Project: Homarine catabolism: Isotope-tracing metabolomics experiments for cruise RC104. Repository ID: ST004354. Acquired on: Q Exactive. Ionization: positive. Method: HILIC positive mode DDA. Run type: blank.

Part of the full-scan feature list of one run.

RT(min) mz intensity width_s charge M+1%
8.09 106.075 5.9e3 68 - -
8.09 168.157 5.4e3 17 - -
8.12 195.974 1.7e4 43 - -
8.12 161.999 1.6e4 80 - -
8.14 274.057 2.1e4 80 - -
8.14 277.088 5.6e3 20 - -
8.14 198.009 5.5e3 15 - -
8.14 110.060 5.4e3 57 - -
8.16 137.046 8.7e3 16 - -
8.16 92.071 5.9e3 57 - -
8.16 273.126 5.7e3 19 - -
8.16 100.051 5.3e3 20 - -
8.19 123.007 1.5e4 66 - -
8.19 148.096 9.3e3 7 - -
8.19 288.924 7.1e3 35 - -
8.19 131.162 6.0e3 49 - -
8.21 244.934 8.0e3 51 - -
8.21 271.996 6.3e3 19 - -
8.21 171.138 5.5e3 39 - -
8.24 162.984 1.2e4 168 - -
8.24 224.070 6.8e3 57 - -
8.24 199.169 6.4e3 17 - -
8.24 284.988 6.4e3 19 - -
8.24 218.138 6.4e3 25 - -
8.24 140.082 5.4e3 68 - -
8.26 124.004 1.5e4 64 - -
8.26 96.958 8.0e3 24 - -
8.26 199.006 6.6e3 35 - -
8.26 245.968 6.1e3 20 - -
8.26 221.987 5.6e3 28 - -
8.26 156.138 5.5e3 80 - -
8.26 334.089 5.5e3 32 - -
8.29 185.077 1.7e4 71 - -
8.29 226.103 1.2e4 54 - -
8.29 267.976 1.1e4 35 - -
8.29 213.093 7.6e3 19 - -
8.29 223.021 7.5e3 29 - -
8.29 63.064 7.1e3 148 - -
8.29 278.995 6.9e3 49 - -
8.29 238.988 6.9e3 20 - -
8.31 160.108 2.0e4 16 - -
8.31 123.049 8.5e3 39 - -
8.31 239.964 8.5e3 43 - -
8.31 228.207 7.9e3 53 - -
8.31 237.001 7.4e3 60 - -
8.31 201.039 6.6e3 26 - -
8.31 222.952 6.3e3 26 - -
8.33 143.066 9.2e3 38 - -
8.33 261.946 7.2e3 59 - -
8.33 300.976 6.7e3 68 - -
8.33 179.997 6.1e3 29 - -
8.33 140.107 5.4e3 20 - -
8.36 239.985 8.9e3 29 - -
8.36 289.958 6.0e3 28 - -
8.36 200.042 5.6e3 32 - -
8.36 319.114 5.3e3 9 - -
8.36 320.109 5.3e3 13 - -
8.38 221.023 2.7e4 28 - -
8.38 207.059 2.3e4 89 - -
8.38 211.108 1.5e4 94 - -
8.38 223.986 1.3e4 26 - -
8.38 314.997 1.2e4 22 - -
8.38 231.983 1.0e4 25 - -
8.38 257.149 6.0e3 6 - -
8.38 102.536 5.8e3 9 - -
8.38 142.048 5.3e3 22 - -
8.40 155.982 1.3e4 33 - -
8.40 95.049 1.2e4 25 - -
8.40 212.074 7.9e3 144 - -
8.40 222.024 7.2e3 11 - -
8.40 240.998 6.7e3 32 - -
8.40 208.093 6.7e3 35 - -
8.40 271.249 6.4e3 9 - -
8.40 182.117 6.2e3 26 - -
8.40 147.984 5.8e3 15 - -
8.40 127.050 5.8e3 36 - -
8.40 311.966 5.7e3 28 - -
8.43 199.041 2.5e4 29 - -
8.43 219.989 1.8e4 29 - -
8.43 237.987 1.6e4 24 - -
8.43 213.094 1.0e4 26 - -
8.43 226.021 8.2e3 10 - -
8.43 303.959 7.3e3 17 - -
8.43 235.080 6.5e3 13 - -
8.43 420.331 6.1e3 20 - -
8.43 236.953 5.8e3 17 - -
8.43 241.019 5.8e3 25 - -
8.43 143.030 5.7e3 11 - -
8.43 227.018 5.5e3 26 - -
8.45 148.097 1.4e4 16 - -
8.45 373.233 9.9e3 33 - -
8.48 199.105 7.7e3 11 - -
8.48 159.076 6.8e3 24 - -
8.48 328.977 6.3e3 19 - -
8.48 201.087 6.0e3 21 - -
8.48 140.004 5.2e3 22 - -
8.50 121.040 8.1e3 24 - -
8.50 373.881 6.3e3 7 - -
8.50 144.052 5.9e3 17 - -
8.50 437.996 5.5e3 17 - -
